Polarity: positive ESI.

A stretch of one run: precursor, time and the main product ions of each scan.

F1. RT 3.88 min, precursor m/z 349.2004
strong (>30%): 349.1974
medium (5-30%): 347.1836
weak (<5%): 81.0295 143.1094 152.0968 177.0869 180.0796 201.0805 208.1062 269.1762 279.1148 331.2215 347.1533 347.2221

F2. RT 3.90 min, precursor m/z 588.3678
strong (>30%): 89.0579 133.0825 149.0994 177.1093 200.1334 265.1155 277.1769 279.1827 333.1738 475.2280 515.2933 572.2711 585.2883 585.3503

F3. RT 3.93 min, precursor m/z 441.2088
strong (>30%): 441.2124
medium (5-30%): 93.0695 155.1091 211.1066 217.1151 219.1794 223.0970 233.1313 280.1116 358.0824 385.1285 438.3013 439.2437 439.3076

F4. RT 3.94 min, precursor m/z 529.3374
strong (>30%): 89.0603 124.0822 133.0843 177.1118 221.1367
medium (5-30%): 80.0556 117.0905 146.0899 168.1067 193.1149 526.2995 526.7978 527.3273 527.6345

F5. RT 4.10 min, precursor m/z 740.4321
strong (>30%): 184.0732 740.4330
medium (5-30%): 185.0765 265.1670 297.1117 417.6571 465.2328 508.2853 558.2541 664.6838 722.4340 737.0917 737.3883 738.4248

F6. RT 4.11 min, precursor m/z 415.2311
strong (>30%): 415.2364
medium (5-30%): 97.0989 167.0701 171.1144 175.1062 175.1457 189.1125 227.1249 239.1309 292.0330 348.6755 362.2682 377.2708 397.2223

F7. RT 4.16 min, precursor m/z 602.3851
strong (>30%): 117.0926 133.0856 153.1070 160.9952 177.1125 191.1250 286.1098 293.1718 310.1916 333.1719 359.7982 599.8573 600.4006 600.8748

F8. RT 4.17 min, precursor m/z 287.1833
strong (>30%): 287.1818
medium (5-30%): 97.0965 127.0765 151.1121 155.0001 163.0481 183.1113 211.1698 228.9955 229.1602 241.1934 249.0598 257.0171 285.1869

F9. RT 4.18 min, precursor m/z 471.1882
strong (>30%): 471.1904
medium (5-30%): 245.0736 261.1281 263.0832 301.0970 411.2032 437.2988 453.1800 455.2488 464.7715 468.2569 468.3102 468.7609 469.2262

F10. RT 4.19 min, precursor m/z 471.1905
strong (>30%): 468.2733 471.1878
medium (5-30%): 102.0695 111.0826 227.1288 241.0708 245.0608 245.1375 263.0831 299.1516 313.1368 402.1504 469.2270 469.2538

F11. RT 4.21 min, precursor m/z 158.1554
strong (>30%): 158.1528
medium (5-30%): 100.0778 119.0357 120.0023 146.0576

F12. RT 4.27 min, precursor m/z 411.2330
strong (>30%): 411.2358
medium (5-30%): 87.0619 113.0138 153.0918 191.1499 195.0966 209.1513 250.0957 267.0894 297.1031 311.2202 317.1994 409.2134 409.2526

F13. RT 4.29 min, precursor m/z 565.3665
strong (>30%): 563.3553 565.3627
medium (5-30%): 89.0613 133.0833 166.0918 177.1158 210.1159 216.1274 247.0851 279.1543 449.2795 562.2907 562.3361 563.2834

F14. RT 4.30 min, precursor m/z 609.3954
strong (>30%): 89.0585 115.0763 133.0877 195.1087 202.1172 235.1507 298.1659 335.1826 337.2020 351.2209 452.2894 606.8659 607.3181 607.3738

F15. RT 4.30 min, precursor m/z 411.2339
strong (>30%): 411.2379
medium (5-30%): 84.0793 97.0620 158.0262 189.1633 205.0952 209.0647 229.0734 280.0543 285.0773 309.1603 359.2687 409.2171 409.2546

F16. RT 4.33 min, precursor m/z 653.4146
strong (>30%): 133.0864 225.1124 357.1553 650.3824 651.3791
medium (5-30%): 191.0186 191.1289 235.1570 237.0998 253.1040 391.2337 423.7786 433.2047 488.1765

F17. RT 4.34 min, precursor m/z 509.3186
strong (>30%): 507.2938 509.3234
medium (5-30%): 101.0594 147.0850 151.1191 389.2301 410.2286 421.1848 463.2501 475.2811 491.2906 506.2905 506.8147 507.2363

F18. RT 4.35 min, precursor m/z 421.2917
strong (>30%): 419.2776 421.2900
medium (5-30%): 361.2340 401.2634 403.2831 419.2022 419.2412
weak (<5%): 303.1540 305.1355 319.1934 362.2405 365.3654 404.2866 418.7462

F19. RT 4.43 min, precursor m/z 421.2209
strong (>30%): 233.1167 419.2736 421.2249
medium (5-30%): 93.0679 119.0878 133.0233 161.0975 164.1447 166.0829 179.1068 221.0901 251.1249 299.1626 361.2292

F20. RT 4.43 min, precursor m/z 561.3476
strong (>30%): 147.0693 527.3158 558.6489 559.3400 559.3780 561.3393
medium (5-30%): 87.0432 89.0574 177.1095 188.1041 227.1285 229.0932 309.2037 559.6558

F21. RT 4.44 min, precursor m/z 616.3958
strong (>30%): 212.9187 245.9362 247.9317 289.9407 290.9258 329.9554 331.9527 349.9658 393.9682 413.9800 455.9840 475.9909 477.9900 540.0071

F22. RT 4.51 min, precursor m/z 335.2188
strong (>30%): 335.2211
weak (<5%): 140.0627 163.0652 203.1256 229.0799 271.2043 293.1620 303.1371 310.1808 313.8358 317.2087 320.0861 333.1736 333.2037

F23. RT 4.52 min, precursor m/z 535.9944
strong (>30%): 89.0602 133.0837 419.2418 533.3102 534.3156
medium (5-30%): 101.0501 125.0910 131.0898 173.0849 177.1143 309.1581 412.6860 533.2633 533.9628

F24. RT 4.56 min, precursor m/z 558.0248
strong (>30%): 89.0585 133.0845 168.1055 177.1160 189.1112 207.0733 213.1105 399.2254 503.3435 555.2368 555.3108 555.6603 555.9968 556.3386

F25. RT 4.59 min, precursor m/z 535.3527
strong (>30%): 89.0584 117.0881 177.1115 184.0696 295.1616 327.2039 335.1839 515.2702 517.3022 532.3600 533.2582 533.3081 533.3505 533.3842

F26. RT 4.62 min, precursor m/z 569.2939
strong (>30%): 569.2946
medium (5-30%): 80.0520 101.0600 103.0714 115.0781 133.0833 189.1252 211.0781 409.1842 423.1976 566.3809 566.4615 567.3165 567.3781

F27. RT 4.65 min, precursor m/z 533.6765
strong (>30%): 89.0611 133.0849 177.1178 518.3207 531.2530 531.3071 531.3583
medium (5-30%): 223.1338 313.6765 357.2162 381.2101 479.7308 495.2271 522.2162

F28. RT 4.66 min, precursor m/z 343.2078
strong (>30%): 343.2113
medium (5-30%): 138.1274 149.1010 156.1143 240.2355 270.1002 301.7914 304.0891 311.1957 312.1372 321.1698 323.3019 341.2699 341.3179

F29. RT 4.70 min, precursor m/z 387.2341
strong (>30%): 387.2352
medium (5-30%): 121.0655 131.0884 162.0163 175.0806 213.0455 217.1445 237.9916 308.3016 320.0918 322.1539 326.2993 385.2615 385.3025

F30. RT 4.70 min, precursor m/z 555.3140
strong (>30%): 555.3209
medium (5-30%): 115.0738 145.1004 177.1091 184.1298 193.0865 211.1015 235.0790 261.1476 395.2169 476.2701 539.3612 552.8304 553.3043
